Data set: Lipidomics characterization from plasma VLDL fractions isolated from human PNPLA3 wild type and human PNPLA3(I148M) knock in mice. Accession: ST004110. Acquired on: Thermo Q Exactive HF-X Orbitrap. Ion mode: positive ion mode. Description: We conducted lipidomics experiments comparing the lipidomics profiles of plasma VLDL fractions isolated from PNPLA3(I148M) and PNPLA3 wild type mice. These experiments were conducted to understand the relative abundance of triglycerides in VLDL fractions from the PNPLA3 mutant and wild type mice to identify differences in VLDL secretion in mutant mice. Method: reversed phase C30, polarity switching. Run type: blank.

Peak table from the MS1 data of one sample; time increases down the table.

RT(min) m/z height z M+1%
15.64 240.170 1.6e5 - -
15.64 645.498 1.6e5 - -
15.64 1001.906 1.6e5 - -
15.64 313.162 1.5e5 - -
15.65 537.504 2.2e5 - -
15.65 801.494 2.1e5 - -
15.65 313.198 1.9e5 - -
15.65 226.012 1.6e5 - -
15.65 248.187 1.5e5 - -
15.66 317.157 2.3e5 - -
15.66 665.461 2.2e5 - -
15.66 981.860 2.0e5 - -
15.66 219.145 1.9e5 - -
15.66 542.427 1.6e5 - -
15.66 1022.834 1.4e5 - -
15.68 585.477 2.1e5 - -
15.68 409.198 1.8e5 - -
15.69 1033.888 5.7e5 1 49
15.69 725.688 1.8e5 - -
15.69 662.664 1.8e5 - -
15.69 710.616 1.8e5 - -
15.69 210.179 1.7e5 - -
15.71 513.419 2.1e5 - -
15.71 313.996 1.8e5 - -
15.71 420.332 1.6e5 - -
15.71 280.096 1.6e5 - -
15.71 297.167 1.6e5 - -
15.71 270.242 1.6e5 - -
15.72 706.594 2.0e5 - -
15.72 365.192 1.9e5 - -
15.72 340.332 1.9e5 - -
15.72 265.091 1.9e5 - -
15.72 279.158 1.8e5 - -
15.72 661.607 1.8e5 - -
15.72 428.388 1.8e5 - -
15.72 248.124 1.8e5 - -
15.72 766.717 1.7e5 - -
15.72 717.723 1.7e5 - -
15.72 311.182 1.6e5 - -
15.72 313.116 1.4e5 - -
15.74 601.472 1.9e5 - -
15.74 327.177 1.8e5 - -
15.74 240.181 1.8e5 - -
15.74 308.243 1.6e5 - -
15.74 230.175 1.4e5 - -
15.75 319.284 2.1e5 - -
15.75 319.172 2.0e5 - -
15.75 295.188 2.0e5 - -
15.75 210.160 2.0e5 - -
15.75 747.566 1.7e5 - -
15.75 430.364 1.6e5 - -
15.77 639.583 2.5e5 - -
15.77 740.578 2.5e5 - -
15.77 339.177 2.0e5 - -
15.77 667.663 2.0e5 - -
15.77 496.385 1.7e5 - -
15.77 256.154 1.5e5 - -
15.78 673.697 2.1e5 - -
15.78 707.492 1.4e5 - -
15.80 760.579 2.2e5 - -
15.80 265.238 2.1e5 - -
15.80 629.503 2.0e5 - -
15.80 224.816 2.0e5 - -
15.80 512.301 2.0e5 - -
15.80 453.398 1.6e5 - -
15.80 390.298 1.6e5 - -
15.81 330.031 2.1e5 - -
15.81 289.162 1.9e5 - -
15.81 724.518 1.8e5 - -
15.81 241.129 1.7e5 - -
15.83 290.234 2.1e5 - -
15.84 643.610 4.3e5 - -
15.84 301.162 2.2e5 - -
15.84 219.145 1.9e5 - -
15.84 293.173 1.7e5 - -
15.85 621.629 3.6e5 1 58
15.85 730.659 2.8e5 - -
15.85 210.179 2.0e5 - -
15.85 274.201 1.6e5 - -
15.87 244.165 2.1e5 - -
15.87 237.134 2.0e5 - -
15.87 204.117 1.8e5 - -
15.87 305.029 1.7e5 - -
15.88 265.202 1.9e5 - -
15.88 719.650 1.7e5 - -
15.90 243.156 2.6e5 - -
15.90 546.545 2.4e5 - -
15.90 201.160 2.3e5 - -
15.90 385.292 2.3e5 - -
15.90 454.293 2.2e5 - -
15.90 260.135 2.0e5 - -
15.90 1043.932 2.0e5 - -
15.90 265.091 1.8e5 - -
15.90 280.096 1.8e5 - -
15.90 213.171 1.6e5 - -
15.90 339.373 1.5e5 - -
15.91 425.366 2.3e5 - -
15.91 686.202 1.9e5 - -
15.91 252.181 1.9e5 - -
15.91 714.658 1.8e5 - -
15.91 226.099 1.7e5 - -
15.93 455.377 1.9e5 - -
15.93 311.183 1.8e5 - -
15.93 518.513 1.6e5 - -
15.93 294.228 1.6e5 - -
15.94 421.352 2.7e5 - -
15.94 345.188 2.3e5 - -
15.94 497.424 2.0e5 - -
15.94 760.579 2.0e5 - -
15.94 279.181 2.0e5 - -
15.94 307.249 1.9e5 - -
15.94 251.125 1.8e5 - -
15.94 329.029 1.7e5 - -
15.94 717.723 1.6e5 - -
15.94 567.492 1.6e5 - -
15.94 409.198 1.5e5 - -
15.94 229.105 1.4e5 - -
15.96 681.592 2.2e5 - -
15.96 344.047 2.1e5 - -
15.96 573.572 2.0e5 - -
15.96 268.176 1.8e5 - -
15.97 624.611 2.4e5 - -
15.97 704.693 1.9e5 - -
15.97 254.161 1.6e5 - -
15.97 669.621 1.6e5 - -
15.99 457.277 2.6e5 - -
15.99 579.573 2.0e5 - -
15.99 665.461 2.0e5 - -
15.99 244.140 1.7e5 - -
15.99 710.616 1.7e5 - -
15.99 407.334 1.6e5 - -
16.00 227.186 2.1e5 - -
16.00 256.154 1.8e5 - -
16.00 280.176 1.8e5 - -
16.01 313.996 1.7e5 - -
16.03 562.499 2.0e5 - -
16.03 495.478 1.9e5 - -
16.03 241.129 1.7e5 - -
16.03 674.569 1.7e5 - -
16.03 542.426 1.6e5 - -
16.04 203.139 2.2e5 - -
16.04 239.080 2.0e5 - -
16.04 801.495 1.7e5 - -
16.04 240.180 1.6e5 - -
16.04 269.161 1.3e5 - -
16.06 652.588 2.3e5 - -
16.06 268.140 1.9e5 - -
16.06 210.179 1.7e5 - -
16.06 646.669 1.5e5 - -
16.07 283.224 3.5e5 - -
16.07 306.031 2.3e5 - -
16.07 356.285 2.2e5 - -
16.07 488.504 1.5e5 - -
16.09 252.145 2.2e5 - -
16.09 268.102 2.1e5 - -
16.09 319.284 1.9e5 - -
16.09 265.166 1.8e5 - -
16.09 327.178 1.8e5 - -
16.09 390.298 1.5e5 - -
16.10 213.098 2.6e5 - -
16.10 534.468 2.4e5 - -
16.10 557.446 2.0e5 - -
16.10 714.659 2.0e5 - -
16.10 454.293 1.6e5 - -
16.10 343.224 1.5e5 - -
16.10 337.234 1.5e5 - -
16.10 338.217 1.4e5 - -
16.12 226.012 1.7e5 - -
16.12 343.044 1.6e5 - -
16.13 1000.902 2.3e5 - -
16.13 224.817 1.9e5 - -
16.13 731.688 1.6e5 - -
16.15 736.641 1.9e5 - -
16.15 313.117 1.7e5 - -
16.16 279.158 1.6e5 - -
16.16 330.031 1.5e5 - -
16.19 588.553 5.5e5 - -
16.20 859.252 2.3e5 - -
16.22 227.100 2.0e5 - -
16.22 301.162 1.8e5 - -
16.22 689.596 1.8e5 - -
16.22 265.091 1.7e5 - -
16.22 302.233 1.6e5 - -
16.23 309.228 2.1e5 - -
16.23 575.587 1.8e5 - -
16.23 269.161 1.5e5 - -
16.23 266.147 1.4e5 - -
16.25 679.635 2.7e5 - -
16.25 605.577 2.3e5 - -
16.25 212.159 2.2e5 - -
16.25 681.593 2.2e5 - -
16.25 432.280 2.0e5 - -
16.25 704.693 1.8e5 - -
16.25 356.285 1.7e5 - -
16.25 313.162 1.5e5 - -
16.26 425.287 2.8e5 - -
16.26 369.297 2.6e5 - -
16.26 1003.842 2.4e5 - -
16.26 669.622 2.3e5 - -
16.26 645.498 2.0e5 - -
16.26 453.398 1.8e5 - -
16.28 232.154 2.6e5 - -
16.28 319.173 2.3e5 - -
16.28 204.159 1.9e5 - -
16.28 607.605 1.6e5 - -
16.31 452.483 2.9e5 - -
16.31 329.193 2.4e5 - -
16.31 343.154 2.2e5 - -
16.31 248.135 2.1e5 - -
16.31 302.305 2.0e5 - -
16.31 686.203 1.7e5 - -
16.31 381.149 1.6e5 - -
16.32 256.154 2.0e5 - -
16.32 216.159 1.7e5 - -
16.32 268.102 1.5e5 - -
16.34 339.178 1.9e5 - -
16.34 1043.931 1.8e5 - -
16.35 244.140 2.1e5 - -
16.35 231.159 1.7e5 - -
16.35 327.202 1.6e5 - -
16.35 226.130 1.6e5 - -
16.35 210.179 1.5e5 - -
16.36 437.193 2.5e5 - -
16.36 366.139 2.0e5 - -
16.36 327.177 2.0e5 - -
16.36 430.364 1.4e5 - -
16.38 748.522 2.9e5 - -
16.38 746.664 2.9e5 - -
16.38 454.293 2.2e5 - -
16.38 344.047 2.1e5 - -
16.38 567.492 2.0e5 - -
16.38 248.124 1.9e5 - -
16.38 241.129 1.9e5 - -
16.38 452.358 1.8e5 - -
16.38 223.070 1.7e5 - -
16.38 274.201 1.7e5 - -
16.39 341.266 4.1e5 - -
16.39 249.171 2.0e5 - -
16.39 290.234 1.9e5 - -
16.39 325.198 1.9e5 - -
16.39 407.335 1.8e5 - -
16.39 747.681 1.7e5 - -
16.39 497.424 1.6e5 - -
16.39 252.145 1.6e5 - -
16.39 337.234 1.4e5 - -
16.39 294.228 1.4e5 - -
16.41 664.643 2.8e5 - -
16.41 390.298 2.1e5 - -
16.41 569.552 1.9e5 - -
16.41 266.147 1.7e5 - -
16.41 801.495 1.7e5 - -
16.42 269.197 2.3e5 - -
16.42 690.696 1.8e5 - -
16.44 268.176 2.4e5 - -
16.44 311.256 2.4e5 - -
16.44 1021.833 2.0e5 - -
16.44 409.198 1.7e5 - -
16.47 751.633 3.2e5 - -
16.47 610.596 2.0e5 - -
16.48 339.345 2.3e5 - -
16.48 333.188 2.2e5 - -
16.48 323.145 1.8e5 - -
16.48 875.756 1.8e5 - -
16.50 506.473 5.2e5 - -
16.50 294.939 1.9e5 - -
16.51 237.134 2.5e5 - -
16.51 288.922 2.2e5 - -
16.51 232.154 2.1e5 - -
16.51 381.149 2.0e5 - -
16.51 257.160 2.0e5 - -
16.51 714.659 1.8e5 - -
16.51 279.158 1.7e5 - -
16.53 339.177 2.4e5 - -
16.53 224.816 2.2e5 - -
16.53 313.116 2.1e5 - -
16.53 207.085 2.0e5 - -
16.54 507.472 3.6e5 - -
16.54 537.504 2.3e5 - -
16.54 293.173 2.1e5 - -
16.54 227.100 2.0e5 - -
16.54 766.717 2.0e5 - -
16.54 214.180 1.9e5 - -
16.54 282.117 1.7e5 - -
16.55 227.187 1.9e5 - -
16.57 360.323 2.2e5 - -
16.57 340.332 1.7e5 - -
16.57 209.165 1.4e5 - -
16.58 1000.902 2.1e5 - -
16.58 610.595 1.8e5 - -
16.58 420.332 1.7e5 - -
16.58 204.124 1.5e5 - -
16.60 443.334 3.9e5 - -
16.60 214.050 2.4e5 - -
16.60 592.589 2.4e5 - -
16.60 665.461 2.0e5 - -
16.60 290.234 2.0e5 - -
16.60 701.729 1.9e5 - -
16.60 495.479 1.8e5 - -
16.60 280.176 1.8e5 - -
16.60 265.238 1.7e5 - -
16.61 670.554 2.6e5 - -
16.61 279.181 2.0e5 - -
16.61 791.689 1.8e5 - -
16.61 681.591 1.8e5 - -
16.61 280.097 1.8e5 - -
16.61 981.860 1.6e5 - -
16.63 561.518 2.4e5 - -
16.63 1028.924 2.0e5 - -
16.63 265.166 1.9e5 - -
16.63 677.659 1.7e5 - -
16.64 301.162 2.8e5 - -
16.64 341.193 2.5e5 - -
16.64 388.254 2.3e5 - -
16.64 623.555 2.2e5 - -
16.64 546.286 1.8e5 - -
16.66 801.495 1.8e5 - -
16.66 269.160 1.7e5 - -
16.67 605.544 4.7e5 1 40
16.67 313.996 2.1e5 - -
16.67 306.031 2.0e5 - -
16.67 319.284 2.0e5 - -
16.67 798.720 1.9e5 - -
16.67 766.717 1.8e5 - -
16.67 305.029 1.8e5 - -
16.67 241.129 1.8e5 - -
16.69 207.085 2.5e5 - -
16.69 369.297 2.3e5 - -
16.69 557.446 2.3e5 - -
16.69 248.135 2.1e5 - -
16.69 241.202 1.8e5 - -
16.69 202.138 1.8e5 - -
16.69 323.182 1.5e5 - -
16.70 585.477 1.7e5 - -
16.70 223.070 1.4e5 - -
16.71 317.157 2.8e5 - -
16.71 455.377 2.1e5 - -
16.71 267.157 1.6e5 - -
16.71 385.292 1.6e5 - -
16.71 265.202 1.5e5 - -
16.73 336.326 2.6e5 - -
16.73 211.180 2.2e5 - -
16.73 354.336 2.1e5 - -
16.73 288.922 2.0e5 - -
16.73 339.177 2.0e5 - -
16.73 239.080 1.9e5 - -
16.73 309.130 1.9e5 - -
16.74 425.366 2.4e5 - -
16.74 567.492 2.0e5 - -
16.74 339.051 1.7e5 - -
16.76 560.560 1.8e5 - -
16.79 235.130 2.5e5 - -
16.79 785.688 2.2e5 - -
16.80 965.914 2.9e5 - -
16.80 280.176 1.8e5 - -
16.80 294.227 1.7e5 - -
16.80 271.176 1.6e5 - -
16.82 227.100 2.5e5 - -
16.82 1000.900 2.4e5 - -
16.82 409.198 2.1e5 - -
16.82 280.096 2.0e5 - -
16.82 204.117 1.9e5 - -
16.82 356.285 1.7e5 - -
16.83 726.611 3.6e5 - -
16.83 287.146 2.1e5 - -
16.83 719.651 2.0e5 - -
16.83 279.158 1.9e5 - -
16.83 266.196 1.8e5 - -
16.85 489.478 4.4e5 - -
16.85 414.270 2.6e5 - -
16.85 1043.933 1.9e5 - -
16.85 268.102 1.9e5 - -
16.86 381.149 2.0e5 - -
16.86 215.220 2.0e5 - -
16.86 289.162 1.9e5 - -
16.86 290.233 1.9e5 - -
16.87 659.604 3.9e5 - -
16.87 740.701 2.8e5 - -
16.87 747.680 2.1e5 - -
16.87 252.144 2.0e5 - -
16.87 309.203 2.0e5 - -
16.87 281.172 1.9e5 - -
16.87 729.759 1.8e5 - -
16.89 519.525 2.8e5 - -
16.89 203.139 2.3e5 - -
16.89 226.099 2.3e5 - -
16.89 1021.831 2.2e5 - -
16.89 706.594 2.2e5 - -
16.89 339.177 2.2e5 - -
16.89 270.243 2.1e5 - -
16.90 227.187 2.7e5 - -
16.90 237.134 2.3e5 - -
16.90 455.377 2.1e5 - -
16.90 308.243 1.9e5 - -
16.90 1003.841 1.9e5 - -
16.90 366.139 1.8e5 - -
16.92 311.256 2.1e5 - -
16.92 454.293 2.0e5 - -
16.92 785.687 1.9e5 - -
16.92 248.187 1.9e5 - -
16.92 241.202 1.9e5 - -
